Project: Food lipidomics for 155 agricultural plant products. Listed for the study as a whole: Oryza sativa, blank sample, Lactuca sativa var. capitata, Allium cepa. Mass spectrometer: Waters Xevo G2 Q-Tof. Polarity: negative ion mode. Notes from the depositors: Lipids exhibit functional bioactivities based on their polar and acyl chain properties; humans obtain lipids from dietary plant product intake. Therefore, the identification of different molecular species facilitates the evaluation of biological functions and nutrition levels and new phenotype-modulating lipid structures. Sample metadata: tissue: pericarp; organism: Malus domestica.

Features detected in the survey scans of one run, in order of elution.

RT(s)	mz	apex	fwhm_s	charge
408	1446.973	2.2e2	2	-
408	543.482	2.1e2	2	-
409	669.457	2.3e2	2	-
409	747.637	1.4e2	2	-
409	144.926	1.3e2	2	-
409	123.056	2.0e2	3	-
409	227.938	1.6e2	2	-
409	1034.794	4.9e2	4	-
409	221.841	1.8e2	8	-
409	187.940	2.1e2	2	-
410	793.716	5.8e2	2	-
410	1033.794	4.4e2	3	-
410	102.932	1.9e2	2	-
410	142.880	2.0e2	4	-
410	451.451	1.9e2	3	-
410	231.936	1.2e2	2	-
410	793.704	4.3e2	3	-
410	101.931	1.3e2	2	-
410	696.475	2.4e2	2	-
410	134.893	1.6e2	5	-
411	144.881	4.0e2	4	-
411	115.002	3.8e2	5	-
411	942.715	3.5e2	2	-
411	693.453	1.7e2	2	-
411	318.716	1.8e2	3	-
411	911.771	1.0e2	4	-
411	479.481	3.3e2	5	-
411	941.747	3.1e2	2	-
411	299.222	1.3e2	3	-
412	322.710	3.2e2	2	-
412	693.443	1.6e2	4	-
412	219.846	3.7e2	1	-
412	146.964	1.8e2	1	-
412	138.021	1.2e2	2	-
413	794.691	1.9e2	2	-
413	915.739	1.6e2	2	-
413	121.041	1.4e2	2	-
413	159.981	3.0e2	2	-
413	227.934	2.2e2	1	-
413	941.730	2.0e2	2	-
413	115.008	1.9e2	2	-
413	146.883	1.6e2	2	-
413	696.473	1.3e2	2	-
413	142.042	1.1e2	1	-
413	221.846	2.1e2	2	-
413	933.724	1.4e2	2	-
413	200.859	1.2e2	1	-
414	142.883	2.8e2	4	-
414	182.836	2.8e2	2	-
414	585.462	2.3e2	1	-
414	147.027	2.0e2	2	-
414	322.716	3.1e2	3	-
414	101.932	2.0e2	3	-
415	942.745	5.2e2	4	-
415	148.054	1.3e2	2	-
415	136.050	1.9e2	2	-
415	109.038	5.1e2	3	-
415	115.002	3.0e2	2	-
416	134.037	1.6e2	3	-
416	101.935	3.6e2	2	-
416	199.808	2.8e2	3	-
417	144.881	3.0e2	6	-
417	200.855	1.3e2	2	-
417	629.482	2.4e2	2	-
417	697.486	1.9e2	1	-
417	142.886	1.4e2	3	-
417	195.810	4.0e2	3	-
417	322.710	2.6e2	1	-
417	124.048	1.4e2	2	-
418	320.719	3.0e2	2	-
418	695.462	4.8e2	3	-
418	115.005	3.4e2	5	-
418	286.752	1.8e2	4	-
419	115.923	5.4e2	1	-
419	107.025	2.0e2	2	-
419	669.464	1.8e2	2	-
419	691.438	1.3e2	2	-
419	221.843	2.6e2	4	-
419	322.720	2.4e2	1	-
419	958.763	1.3e2	3	-
419	695.472	2.6e2	2	-
419	989.787	1.4e2	2	-
419	1061.853	1.3e2	3	-
419	1016.770	2.0e2	1	-
420	990.778	1.4e2	2	-
420	1447.987	4.2e2	1	-
420	101.932	1.5e2	4	-
420	1448.972	3.8e2	5	-
420	147.029	2.5e2	4	-
421	299.200	4.5e2	2	-
421	162.842	3.7e2	1	-
421	897.772	1.4e2	2	-
421	199.802	1.9e2	2	-
421	219.846	3.3e2	3	-
421	671.470	2.8e2	3	-
421	115.000	2.6e2	2	-
421	990.762	1.8e2	2	-
421	127.051	1.0e2	3	-
421	160.894	1.0e2	1	-
422	134.034	1.5e2	2	-
422	926.774	1.3e2	2	-
422	1085.812	3.4e2	2	-
422	144.884	3.4e2	2	-
422	147.024	3.3e2	2	-
422	146.965	2.6e2	2	-
422	1447.972	2.4e2	2	-
422	1447.941	4.3e2	3	-
422	147.033	2.0e2	2	-
422	142.884	1.4e2	3	-
422	900.768	1.3e2	2	-
422	187.940	1.1e2	3	-
422	696.470	2.7e2	2	-
422	123.054	1.7e2	2	-
423	125.037	5.1e2	2	-
423	1033.783	2.9e2	3	-
423	299.207	3.3e2	2	-
423	195.811	4.1e2	5	-
423	300.204	2.2e2	3	-
423	261.890	1.9e2	2	-
423	324.717	1.8e2	2	-
423	137.031	1.5e2	3	-
424	669.439	2.4e2	2	-
424	864.799	3.1e2	3	-
424	1005.748	3.0e2	3	-
424	124.051	2.8e2	2	-
424	915.737	1.4e2	1	-
424	200.862	2.6e2	3	-
425	159.984	1.0e2	3	-
425	119.026	2.9e2	2	-
425	146.878	2.0e2	4	-
425	1448.950	1.7e2	3	-
425	485.285	2.4e2	4	-
425	156.981	1.7e2	3	-
425	1447.990	1.2e2	4	-
425	917.768	2.9e2	2	-
426	200.855	1.2e2	3	-
426	696.454	1.0e2	2	-
426	123.056	2.5e2	2	-
426	324.714	2.1e2	2	-
426	142.040	1.0e2	4	-
426	162.838	3.1e2	1	-
426	574.448	4.8e2	3	-
426	320.720	2.3e2	3	-
427	115.003	3.2e2	2	-
427	1033.764	1.3e2	1	-
427	671.461	3.1e2	6	-
427	1007.761	2.0e2	2	-
427	821.746	2.2e2	1	-
428	681.554	2.2e2	4	-
428	944.758	1.9e2	2	-
428	917.751	1.0e2	2	-
428	221.846	2.2e2	1	-
428	121.038	1.5e2	2	-
429	299.203	5.9e2	4	-
429	142.885	2.6e2	3	-
429	451.461	1.1e2	3	-
429	611.468	3.8e2	2	-
429	320.717	3.8e2	3	-
429	695.457	3.7e2	2	-
430	324.713	1.7e2	2	-
430	891.813	2.8e2	4	-
430	896.768	1.7e2	2	-
430	106.038	1.1e2	2	-
430	102.933	2.4e2	2	-
430	101.933	2.1e2	2	-
430	144.877	2.1e2	3	-
430	124.052	1.8e2	2	-
430	895.779	1.4e2	2	-
430	219.846	3.0e2	2	-
430	197.809	2.4e2	1	-
430	511.487	1.5e2	2	-
431	611.468	3.9e2	2	-
431	891.833	2.8e2	2	-
431	146.966	2.0e2	5	-
431	134.892	1.3e2	2	-
431	159.978	3.3e2	1	-
431	669.446	2.7e2	3	-
431	1062.841	2.2e2	2	-
431	909.798	1.7e2	3	-
431	864.786	1.9e2	3	-
432	147.027	3.5e2	1	-
432	148.050	2.3e2	1	-
432	1423.976	2.1e2	1	-
432	144.926	1.7e2	2	-
432	511.494	1.7e2	1	-
432	116.928	1.6e2	2	-
432	924.819	1.6e2	1	-
433	147.032	3.5e2	1	-
433	123.055	2.6e2	3	-
433	894.798	2.4e2	5	-
433	697.475	2.3e2	3	-
433	119.023	1.7e2	2	-
433	696.480	1.5e2	3	-
433	221.842	1.2e2	1	-
433	910.814	1.1e2	2	-
433	960.765	2.1e2	2	-
433	863.784	4.7e2	3	-
433	195.811	3.3e2	3	-
433	671.439	1.8e2	1	-
433	299.205	5.1e2	2	-
